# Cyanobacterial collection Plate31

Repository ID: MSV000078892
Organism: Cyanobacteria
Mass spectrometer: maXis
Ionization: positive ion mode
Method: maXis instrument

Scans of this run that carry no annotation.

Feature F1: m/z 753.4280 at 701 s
685.4365|100%
686.4364|44%
753.4216|23%
709.3627|15%
360.2364|15%
751.5280|14%
709.3955|13%
687.4448|13%
710.3766|13%
712.3834|11%
751.4689|10%
158.9643|10%
430.9154|10%
711.3849|9%

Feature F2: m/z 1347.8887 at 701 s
685.4352|100%
686.4369|52%
1347.8765|22%
687.4397|14%
362.9084|7%
379.9046|6%
726.4430|6%
688.4369|5%
646.0677|5%
860.3190|5%
675.5342|5%
1042.8193|5%
581.7194|5%
683.3581|5%

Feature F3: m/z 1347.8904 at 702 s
685.4367|100%
686.4406|55%
687.4482|10%

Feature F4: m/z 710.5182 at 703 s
710.5209|100%
432.2162|58%
269.1873|54%
663.4545|53%
495.2682|47%
708.5135|45%
551.3247|21%
552.3418|21%
496.2773|19%
607.3875|16%
440.2060|15%
270.1893|15%
122.0636|13%
639.4879|12%

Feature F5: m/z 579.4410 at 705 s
325.2166|100%
326.2182|42%
579.4393|22%
447.9127|18%
539.4655|12%
577.4540|12%
119.0861|12%
207.1257|11%
272.0922|10%
577.8586|10%
184.1261|10%
146.8372|10%
205.1683|10%
358.2560|10%

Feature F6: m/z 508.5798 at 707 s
371.3320|100%
355.0396|46%
417.7777|41%
99.8764|40%
470.5478|40%
393.4369|39%
425.3431|39%
446.0008|39%
503.8323|39%
343.2893|38%
374.4617|38%
506.7484|38%
354.8559|37%
425.4417|37%

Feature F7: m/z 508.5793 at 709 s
371.3266|100%
506.8123|79%
373.3381|69%
405.8412|69%
241.8498|66%
270.7863|64%
439.3552|63%
227.0442|60%
437.4329|60%
436.4052|53%
242.2896|52%
477.3884|52%
302.1875|51%
217.2095|49%

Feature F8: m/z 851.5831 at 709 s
227.0584|100%
849.9924|97%
847.9365|65%
849.0276|59%
189.2319|56%
306.3091|52%
835.9913|49%
166.1105|48%
233.2501|47%
438.7079|47%
359.1554|47%
540.4910|44%
554.6705|44%
197.2222|43%

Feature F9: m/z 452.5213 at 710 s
342.3425|100%
311.3220|93%
315.7280|93%
257.2124|92%
450.6926|83%
220.1651|70%
383.4257|70%
434.6520|70%
189.0750|66%
361.0555|63%
450.4138|63%
449.9576|61%
341.1832|59%
381.4592|59%

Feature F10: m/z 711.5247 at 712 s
709.7022|100%
708.6799|69%
495.3873|60%
269.2458|54%
371.2510|50%
695.6855|40%
439.3134|39%
434.3244|36%
663.6097|36%
193.1599|34%
321.2756|34%
432.3091|34%
192.1432|32%
389.2645|32%

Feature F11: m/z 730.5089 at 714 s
685.6003|100%
686.6008|65%
687.5975|40%
727.6717|22%
728.6989|19%
665.6747|19%
688.6019|13%
227.0106|10%
446.3150|10%
447.3196|10%
328.2812|9%
494.6819|9%
207.1538|9%
457.9467|9%

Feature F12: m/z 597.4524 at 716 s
595.7192|100%
363.0985|99%
595.7456|93%
341.3516|89%
595.6637|89%
159.0356|88%
227.0583|69%
150.8478|63%
113.0993|62%
551.9626|61%
187.2341|60%
309.1964|58%
316.3643|58%
318.3158|57%

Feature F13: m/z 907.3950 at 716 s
593.3988|100%
904.9883|61%
595.3909|53%
594.3899|35%
903.9802|34%
394.2701|33%
581.5412|32%
159.0360|29%
227.0593|29%
549.3821|24%
629.3878|22%
631.3864|22%
363.1029|21%
652.7488|21%

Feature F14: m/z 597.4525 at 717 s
227.0633|100%
595.7552|98%
345.3460|45%
171.1994|42%
159.0417|37%
372.4176|33%
186.2294|31%
595.8125|30%
347.3693|29%
167.1730|29%
299.2692|28%
209.2380|27%
587.6936|27%
594.7639|27%

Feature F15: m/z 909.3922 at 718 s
593.3990|100%
907.8275|38%
595.3989|37%
907.0117|35%
394.2716|34%
631.3928|32%
594.4081|30%
396.2741|30%
629.3952|28%
906.0248|28%
227.0600|24%
420.3378|23%
549.3917|22%
596.3937|19%

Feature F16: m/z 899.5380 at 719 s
593.4194|100%
533.3856|70%
520.3720|61%
592.4047|55%
867.7101|52%
897.7444|50%
581.4173|49%
594.4204|45%
519.3582|38%
548.4155|37%
897.8744|34%
625.4205|33%
549.4140|31%
626.4308|29%

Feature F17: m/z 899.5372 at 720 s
593.2708|100%
899.5258|62%
520.2387|47%
897.5165|46%
581.2780|38%
592.2664|35%
625.2647|31%
533.2573|29%
492.2495|28%
548.2865|26%
580.2712|24%
624.2646|23%
594.2728|22%
519.2432|19%

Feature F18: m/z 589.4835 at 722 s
589.4782|100%
587.5459|36%
587.4579|20%
586.5113|14%
587.4064|13%
587.6198|12%
133.1064|11%
586.4547|11%
360.2429|10%
587.3593|10%
306.1821|10%
268.1760|9%
550.3956|9%
155.0840|9%

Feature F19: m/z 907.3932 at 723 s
595.1327|100%
394.0862|63%
597.1357|52%
907.3878|51%
226.9508|42%
596.1347|37%
904.5662|36%
625.2712|32%
598.1277|29%
412.0956|27%
553.1382|22%
626.2789|20%
903.5499|20%
565.2502|20%

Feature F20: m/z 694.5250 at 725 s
694.5170|100%
691.4632|25%
692.5256|23%
311.2997|19%
692.6468|18%
398.2120|17%
691.5352|16%
390.2459|15%
162.0882|14%
297.1902|13%
412.2249|13%
153.1440|12%
158.9589|12%
423.0023|12%

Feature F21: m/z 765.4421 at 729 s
515.4670|100%
516.4718|39%
487.4628|36%
533.4911|31%
763.8384|27%
517.4799|27%
763.8879|24%
489.4670|20%
534.4946|20%
227.0442|17%
245.3107|15%
379.3902|14%
567.1374|14%
374.3822|13%

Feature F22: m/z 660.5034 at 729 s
360.3936|100%
376.3975|49%
361.3951|38%
657.8067|37%
358.3810|33%
658.7636|31%
390.4126|26%
344.3596|24%
227.0510|23%
589.7424|20%
409.4057|20%
242.2523|17%
377.3994|16%
590.7368|15%

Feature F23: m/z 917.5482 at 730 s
591.4054|100%
609.4187|49%
531.3665|44%
592.4078|34%
532.3784|27%
593.4184|24%
477.3700|24%
608.4181|23%
559.3740|23%
536.3755|22%
607.4142|21%
549.3866|21%
610.4213|18%
867.7236|17%

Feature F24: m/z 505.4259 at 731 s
503.5601|100%
344.3374|87%
503.6109|82%
502.5144|81%
503.6649|75%
165.1046|61%
352.4177|59%
168.0951|57%
440.9165|55%
93.0942|52%
389.7718|52%
366.3255|51%
437.3378|51%
440.2815|51%

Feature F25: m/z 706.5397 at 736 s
432.2165|100%
269.1865|57%
368.2553|17%
452.3114|14%
433.2214|14%
268.1665|13%
706.5311|13%
122.0575|11%
270.1878|9%
336.2275|8%
703.5046|7%
400.1887|6%
366.2433|6%
254.1515|6%

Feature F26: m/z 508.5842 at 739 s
461.3854|100%
360.3100|95%
457.8990|94%
505.6171|84%
387.0582|81%
506.6621|81%
349.3362|73%
183.1367|71%
254.2962|71%
506.4857|71%
284.3506|69%
506.9158|69%
243.9920|68%
387.2932|68%

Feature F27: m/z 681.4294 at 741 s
681.4236|100%
390.2387|68%
425.1898|63%
427.1791|40%
679.5165|39%
611.4744|29%
615.4966|28%
372.2336|25%
388.2296|25%
402.2379|23%
495.2733|20%
616.5005|20%
275.1487|20%
426.1776|18%

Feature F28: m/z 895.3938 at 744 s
581.2307|100%
583.2307|60%
582.2330|46%
227.0013|32%
380.1486|31%
537.2270|26%
191.1407|25%
617.2065|22%
584.2303|20%
336.1334|17%
619.1996|17%
585.2169|16%
539.2269|15%
216.9667|15%

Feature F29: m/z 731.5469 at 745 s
494.6592|100%
226.9980|76%
430.9922|74%
729.6654|61%
665.6472|55%
728.7054|51%
686.5789|44%
360.3061|43%
687.5745|42%
450.1634|36%
668.7168|36%
327.2170|35%
431.0189|35%
661.5866|33%

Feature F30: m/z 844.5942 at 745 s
841.8680|100%
159.0001|84%
226.9949|72%
841.7964|61%
409.2817|58%
366.3119|54%
272.1056|53%
777.0676|51%
197.1680|49%
841.9338|49%
166.1085|48%
360.3222|47%
841.7477|47%
390.2839|45%

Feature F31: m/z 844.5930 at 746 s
226.9968|100%
841.8273|94%
840.8605|81%
265.1227|66%
360.2966|66%
842.9361|61%
371.3517|59%
143.1228|53%
283.6997|53%
646.5781|53%
555.9490|52%
577.6772|52%
601.3318|51%
174.1333|49%

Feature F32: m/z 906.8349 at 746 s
902.7375|100%
903.7420|45%
226.9981|36%
594.3967|36%
593.3945|32%
904.7441|31%
595.4009|29%
521.3658|16%
703.0117|15%
566.3571|13%
903.8460|12%
904.8915|11%
294.9958|11%
592.3762|11%

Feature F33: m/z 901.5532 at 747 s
901.5545|100%
593.2777|41%
592.2735|21%
520.2480|18%
533.2570|17%
594.2773|16%
521.2557|14%
548.2832|13%
519.2416|12%
492.2559|10%
534.2628|9%
595.2924|9%
549.2891|9%
460.2272|7%

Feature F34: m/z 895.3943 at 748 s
593.2712|100%
895.3978|76%
226.9511|72%
620.1183|62%
869.5270|61%
893.6557|61%
617.0898|58%
581.1175|55%
618.1039|51%
582.1125|49%
592.2724|49%
892.5421|46%
891.6241|45%
519.2516|39%

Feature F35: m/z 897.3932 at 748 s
593.2772|100%
548.2873|65%
869.5305|64%
520.2532|48%
594.2842|43%
519.2519|38%
533.2538|38%
226.9531|37%
617.1042|31%
592.2707|29%
619.0972|29%
814.4943|26%
884.5627|26%
895.3878|26%

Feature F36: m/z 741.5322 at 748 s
741.5271|100%
655.4898|41%
656.4948|17%
569.4589|9%
570.4543|4%
657.5041|3%
158.9617|3%
195.0635|2%
294.1795|2%
571.4612|2%
658.5223|2%
739.5359|2%
207.0907|2%

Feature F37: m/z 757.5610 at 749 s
757.5579|100%
226.9519|9%
556.8541|8%
755.5917|8%
712.3998|5%
239.1804|5%
255.2118|5%
711.3795|4%
309.1877|4%
407.2708|4%
47.0515|4%
193.0733|4%
648.4733|4%
490.8412|4%

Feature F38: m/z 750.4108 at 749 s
709.3802|100%
711.3798|58%
710.3818|49%
712.3821|31%
494.5666|14%
748.4850|10%
747.5697|9%
467.5479|9%
511.2650|9%
182.8154|9%
633.2881|9%
713.3782|9%
747.4901|9%
226.9556|9%

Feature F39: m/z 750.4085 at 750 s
709.3787|100%
711.3774|64%
710.3781|42%
712.3849|28%
226.9470|14%
748.5130|8%
494.5574|7%
713.3881|7%
653.3083|7%
495.5518|6%
511.2572|6%
611.4610|6%
362.9190|6%
747.4839|5%
